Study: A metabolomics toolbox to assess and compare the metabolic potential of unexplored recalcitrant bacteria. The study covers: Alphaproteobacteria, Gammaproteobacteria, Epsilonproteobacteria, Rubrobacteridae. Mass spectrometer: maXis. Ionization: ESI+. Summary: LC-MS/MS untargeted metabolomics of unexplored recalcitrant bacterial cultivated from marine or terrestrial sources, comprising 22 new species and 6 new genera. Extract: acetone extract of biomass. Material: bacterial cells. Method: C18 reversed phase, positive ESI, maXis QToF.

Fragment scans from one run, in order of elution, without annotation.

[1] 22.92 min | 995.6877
683.3840: 21, 684.3885: 8, 993.6745: 5, 993.7406: 10, 995.6887: 999

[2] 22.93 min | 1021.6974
243.1204: 6, 309.2799: 6, 639.3564: 5, 683.3832: 27, 684.3883: 7, 727.4962: 10, 743.4932: 7, 755.4048: 8, 1021.7049: 999

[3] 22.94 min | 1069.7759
771.5232: 32, 772.5302: 15, 787.5184: 25, 788.5247: 10, 843.5471: 12, 859.5396: 7, 1066.7489: 10, 1067.7598: 236, 1069.7755: 999

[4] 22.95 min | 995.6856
639.3565: 5, 683.3835: 22, 684.3881: 7, 993.7448: 12, 995.6883: 999

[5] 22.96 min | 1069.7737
771.5226: 27, 772.5281: 12, 787.5200: 30, 788.5233: 13, 843.5460: 10, 859.5417: 9, 1067.7596: 276, 1069.7756: 999

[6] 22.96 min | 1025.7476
727.4977: 16, 743.4933: 15, 799.5197: 8, 1022.7094: 34, 1023.7332: 257, 1025.7495: 999

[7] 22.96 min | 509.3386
508.3681: 34, 508.8689: 20, 509.3392: 999

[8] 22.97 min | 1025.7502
727.5005: 14, 743.4932: 15, 1022.7088: 26, 1023.7333: 349, 1025.7500: 999

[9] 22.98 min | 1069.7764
771.5244: 36, 787.5200: 34, 788.5237: 14, 1067.7612: 424, 1069.7758: 999

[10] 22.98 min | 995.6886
683.3846: 23, 684.3863: 7, 993.7446: 23, 995.6884: 999

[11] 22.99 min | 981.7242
979.7082: 337, 981.7228: 999

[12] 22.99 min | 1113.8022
815.5516: 46, 816.5550: 24, 831.5442: 40, 832.5480: 19, 1111.7874: 464, 1113.8022: 999

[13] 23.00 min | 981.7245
979.7094: 497, 981.7244: 999

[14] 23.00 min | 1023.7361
309.2794: 7, 683.3847: 8, 727.4993: 22, 741.4778: 12, 743.4942: 19, 799.5212: 10, 1021.7078: 231, 1023.7352: 999

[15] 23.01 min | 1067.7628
489.2679: 10, 771.5253: 50, 772.5277: 20, 785.5035: 20, 787.5195: 39, 788.5245: 11, 843.5451: 14, 997.6956: 12, 1065.7413: 94, 1067.7612: 999

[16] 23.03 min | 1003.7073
723.4644: 6, 725.4824: 6, 935.6814: 5, 937.6944: 8, 1000.7341: 10, 1001.7150: 26, 1003.7075: 999

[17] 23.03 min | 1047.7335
767.4934: 14, 768.4953: 8, 769.5077: 13, 770.5122: 8, 979.7078: 8, 981.7204: 12, 982.7298: 6, 1044.7629: 7, 1045.7429: 21, 1047.7346: 999

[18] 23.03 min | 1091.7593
811.5197: 29, 812.5230: 13, 813.5362: 34, 814.5381: 16, 1023.7363: 13, 1025.7488: 18, 1026.7516: 10, 1088.7887: 10, 1089.7804: 19, 1091.7606: 999

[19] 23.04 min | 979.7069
309.2800: 6, 683.4714: 9, 697.4527: 7, 699.4664: 7, 755.4965: 7, 977.6910: 189, 979.7080: 999

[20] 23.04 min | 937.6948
935.6821: 694, 937.6959: 999

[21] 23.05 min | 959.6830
956.7134: 10, 957.6880: 22, 959.6826: 999

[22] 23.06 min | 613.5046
81.0699: 5, 307.2636: 10, 309.2803: 17, 610.9105: 5, 611.4150: 86, 611.9167: 83, 613.5035: 999

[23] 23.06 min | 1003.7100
725.4804: 5, 935.6879: 5, 937.7004: 6, 1000.7388: 33, 1001.7393: 43, 1003.7097: 999

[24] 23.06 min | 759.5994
226.9527: 12, 623.4164: 6, 656.4467: 11, 656.9510: 10, 757.5457: 14, 757.5803: 20, 759.5974: 999

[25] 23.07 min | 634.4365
81.0702: 6, 307.2643: 21, 308.2669: 7, 309.2800: 27, 310.2843: 7, 601.4031: 7, 632.4197: 29, 632.9205: 28, 634.4348: 999

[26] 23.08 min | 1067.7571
771.5236: 57, 772.5278: 26, 785.5043: 22, 786.5049: 9, 787.5202: 35, 788.5215: 10, 843.5447: 23, 859.5397: 9, 1065.7322: 204, 1067.7600: 999

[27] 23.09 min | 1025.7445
727.4982: 20, 743.4928: 14, 1023.7339: 456, 1025.7487: 999

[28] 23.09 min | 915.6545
912.6849: 18, 913.6772: 32, 915.6552: 999

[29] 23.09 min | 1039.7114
683.3818: 6, 727.4095: 36, 728.4112: 15, 745.5086: 6, 1037.7682: 13, 1039.7135: 999

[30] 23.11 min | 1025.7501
727.4972: 18, 743.4921: 13, 799.5208: 11, 1023.7340: 343, 1025.7493: 999

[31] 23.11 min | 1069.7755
771.5245: 32, 772.5266: 18, 787.5194: 26, 788.5216: 12, 843.5469: 14, 1066.7335: 14, 1067.7590: 326, 1069.7748: 999

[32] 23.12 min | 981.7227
979.7079: 364, 981.7228: 999

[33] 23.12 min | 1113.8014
815.5518: 46, 816.5550: 25, 829.5323: 11, 831.5454: 39, 832.5496: 17, 887.5729: 11, 1111.7871: 295, 1113.8020: 999

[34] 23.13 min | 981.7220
979.7082: 420, 981.7225: 999

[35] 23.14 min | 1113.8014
533.2946: 11, 815.5514: 46, 816.5555: 25, 829.5304: 12, 831.5457: 39, 832.5477: 16, 887.5697: 14, 1111.7870: 349, 1113.8021: 999

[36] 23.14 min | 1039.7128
683.3835: 7, 727.4109: 35, 728.4119: 12, 1037.7723: 22, 1039.7145: 999

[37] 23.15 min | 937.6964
935.6821: 390, 937.6968: 999

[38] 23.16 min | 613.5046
611.4151: 34, 611.9166: 28, 613.5031: 999

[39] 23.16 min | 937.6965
935.6813: 515, 937.6959: 999

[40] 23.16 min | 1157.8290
859.5775: 56, 860.5810: 34, 873.5562: 21, 875.5703: 42, 876.5742: 21, 931.5967: 12, 1155.8126: 363, 1157.8276: 999

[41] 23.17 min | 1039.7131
683.3835: 6, 727.4117: 47, 728.4146: 17, 729.4182: 6, 1037.7076: 6, 1037.7711: 56, 1039.7133: 999

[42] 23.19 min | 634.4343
307.2646: 11, 309.2800: 14, 632.4191: 18, 632.4489: 8, 632.9229: 16, 634.4354: 999

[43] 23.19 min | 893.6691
872.5858: 17, 891.6545: 550, 893.6695: 999

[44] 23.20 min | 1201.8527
903.6050: 58, 904.6075: 26, 917.5838: 15, 919.5975: 40, 920.6040: 20, 1199.8392: 358, 1201.8531: 999

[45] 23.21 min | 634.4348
307.2656: 7, 309.2804: 13, 632.4187: 10, 632.9221: 9, 634.4351: 999

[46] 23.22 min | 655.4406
307.2650: 12, 309.2805: 14, 621.4279: 11, 621.9300: 6, 653.4986: 184, 655.4417: 999

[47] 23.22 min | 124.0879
62.9291: 91, 64.9274: 117, 83.0608: 42, 121.9669: 30, 122.0969: 90, 124.0876: 999

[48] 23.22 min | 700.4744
633.4279: 44, 633.9298: 29, 634.4357: 103, 634.9373: 64, 635.4385: 29, 667.4402: 30, 667.9432: 32, 698.4574: 22, 698.9628: 26, 700.4750: 999

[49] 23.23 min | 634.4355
307.2662: 13, 309.2808: 22, 632.4191: 7, 632.4477: 6, 632.9224: 11, 634.4355: 999

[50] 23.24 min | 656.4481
307.2641: 7, 309.2797: 7, 654.4346: 14, 654.5012: 38, 654.9361: 9, 656.4492: 999

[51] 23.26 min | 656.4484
309.2809: 6, 654.4323: 8, 654.5001: 12, 654.9368: 7, 656.4481: 999

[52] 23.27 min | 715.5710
678.9620: 21, 679.4636: 11, 679.9641: 5, 712.9717: 16, 713.4760: 9, 713.5549: 11, 715.5706: 999

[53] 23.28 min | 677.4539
307.2641: 10, 309.2803: 15, 611.4130: 8, 612.4236: 11, 642.4312: 8, 643.4390: 17, 643.9427: 10, 659.9374: 9, 675.9425: 7, 677.4543: 999

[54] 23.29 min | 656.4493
307.2656: 7, 309.2809: 11, 654.4323: 7, 654.4621: 5, 654.9342: 6, 656.4483: 999

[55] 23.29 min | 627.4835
625.4412: 144, 625.5028: 22, 625.9421: 122, 627.4825: 999

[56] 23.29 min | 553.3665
552.3933: 43, 552.8959: 28, 553.3651: 999

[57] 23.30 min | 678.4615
307.2652: 5, 309.2798: 7, 611.4138: 7, 612.4220: 11, 676.4481: 15, 676.9484: 8, 678.4609: 999

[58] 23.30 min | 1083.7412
727.4108: 7, 771.4386: 43, 772.4405: 17, 1081.7660: 13, 1083.7412: 999

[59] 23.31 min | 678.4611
309.2807: 7, 611.4124: 6, 676.4478: 9, 676.4752: 5, 676.9475: 8, 678.4618: 999

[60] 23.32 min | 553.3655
552.3939: 19, 552.8962: 13, 553.3648: 999

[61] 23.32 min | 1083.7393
678.4591: 7, 678.9637: 7, 727.4094: 8, 771.4371: 46, 772.4406: 19, 1081.7775: 11, 1083.7411: 999

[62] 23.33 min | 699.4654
665.4537: 29, 665.9565: 23, 697.5239: 521, 699.4673: 999

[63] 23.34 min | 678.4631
611.4157: 5, 676.4474: 7, 676.9506: 6, 678.4625: 999

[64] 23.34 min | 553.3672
552.3939: 17, 552.8958: 12, 553.3661: 999, 553.4495: 7

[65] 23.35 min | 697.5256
309.2815: 11, 664.4475: 11, 664.9479: 9, 665.4540: 31, 665.9584: 15, 681.9495: 11, 682.2007: 20, 682.4506: 13, 682.7032: 14, 697.5249: 999

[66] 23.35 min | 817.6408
226.9537: 6, 678.9624: 18, 679.4666: 14, 786.5136: 10, 815.5431: 7, 815.5856: 9, 815.6236: 10, 817.6396: 999

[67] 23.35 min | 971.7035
689.4459: 11, 761.4681: 6, 771.5266: 7, 903.6411: 5, 971.7029: 999

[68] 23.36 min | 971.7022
689.4461: 10, 761.4670: 6, 771.5246: 6, 971.7032: 999

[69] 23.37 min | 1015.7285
733.4734: 15, 734.4779: 7, 805.4944: 6, 815.5529: 11, 816.5543: 5, 1015.7296: 999

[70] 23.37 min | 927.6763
645.4219: 8, 927.6783: 999

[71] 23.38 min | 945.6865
689.4456: 9, 745.5085: 6, 943.6499: 58, 945.6870: 999

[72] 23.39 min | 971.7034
689.4474: 12, 761.4690: 7, 771.5253: 8, 971.7047: 999

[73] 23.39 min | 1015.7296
733.4739: 16, 734.4774: 7, 805.4960: 7, 815.5509: 11, 816.5554: 6, 1015.7316: 999

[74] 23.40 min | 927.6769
645.4211: 7, 927.6776: 999

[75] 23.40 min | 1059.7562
777.4994: 26, 778.5033: 13, 849.5198: 8, 859.5779: 20, 860.5825: 11, 1059.7562: 999

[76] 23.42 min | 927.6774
645.4205: 8, 727.4986: 6, 927.6779: 999

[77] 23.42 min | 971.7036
689.4465: 10, 761.4675: 5, 771.5240: 7, 971.7028: 999

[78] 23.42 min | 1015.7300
733.4725: 16, 734.4769: 6, 805.4945: 7, 815.5513: 12, 816.5540: 5, 1015.7297: 999

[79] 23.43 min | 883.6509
601.3937: 6, 883.6490: 999

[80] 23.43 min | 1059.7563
577.3191: 6, 777.4981: 30, 778.5016: 16, 849.5195: 11, 859.5760: 24, 860.5790: 13, 863.5363: 6, 1059.7548: 999

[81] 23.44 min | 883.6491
601.3934: 6, 883.6495: 999

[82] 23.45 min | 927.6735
645.4205: 8, 727.4980: 5, 927.6772: 999

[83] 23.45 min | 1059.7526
577.3201: 5, 777.4985: 33, 778.5008: 14, 849.5186: 10, 859.5773: 22, 860.5812: 10, 1059.7555: 999

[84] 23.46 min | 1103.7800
621.3466: 7, 821.5255: 44, 822.5280: 21, 823.5288: 6, 893.5461: 9, 903.6036: 38, 904.6063: 19, 905.6098: 6, 907.5620: 6, 1103.7819: 999

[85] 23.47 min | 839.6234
839.6250: 999, 840.0282: 10

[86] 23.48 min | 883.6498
883.6499: 999

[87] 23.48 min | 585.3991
583.4871: 8, 585.3987: 999

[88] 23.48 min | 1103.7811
777.4990: 6, 821.5262: 42, 822.5280: 22, 893.5447: 7, 903.6044: 35, 904.6074: 19, 905.6121: 6, 907.5598: 5, 1101.7446: 8, 1103.7822: 999

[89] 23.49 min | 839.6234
839.6246: 999, 840.0287: 9

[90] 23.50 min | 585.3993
583.4919: 8, 585.3996: 999

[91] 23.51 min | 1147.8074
821.5255: 6, 865.5527: 51, 866.5558: 24, 867.5598: 8, 937.5706: 7, 947.6316: 41, 948.6351: 22, 949.6384: 7, 1145.7753: 5, 1147.8101: 999

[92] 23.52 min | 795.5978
795.5980: 999, 795.9875: 6

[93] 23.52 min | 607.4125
575.3796: 7, 607.4126: 999

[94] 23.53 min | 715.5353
713.4932: 17, 713.9948: 13, 715.5353: 999

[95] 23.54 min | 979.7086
699.4645: 5, 725.4822: 7, 977.6879: 16, 977.7483: 5, 979.7084: 999

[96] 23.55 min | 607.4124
575.3785: 10, 575.8809: 6, 607.4125: 999

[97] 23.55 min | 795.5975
795.5981: 999

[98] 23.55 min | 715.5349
713.4923: 14, 713.9978: 18, 715.5358: 999

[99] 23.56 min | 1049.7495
725.4817: 5, 769.5085: 30, 770.5126: 15, 841.5286: 12, 842.5325: 6, 855.5491: 5, 1047.7336: 10, 1049.7518: 999

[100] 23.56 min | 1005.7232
725.4841: 12, 797.5039: 8, 1003.7090: 10, 1005.7255: 999
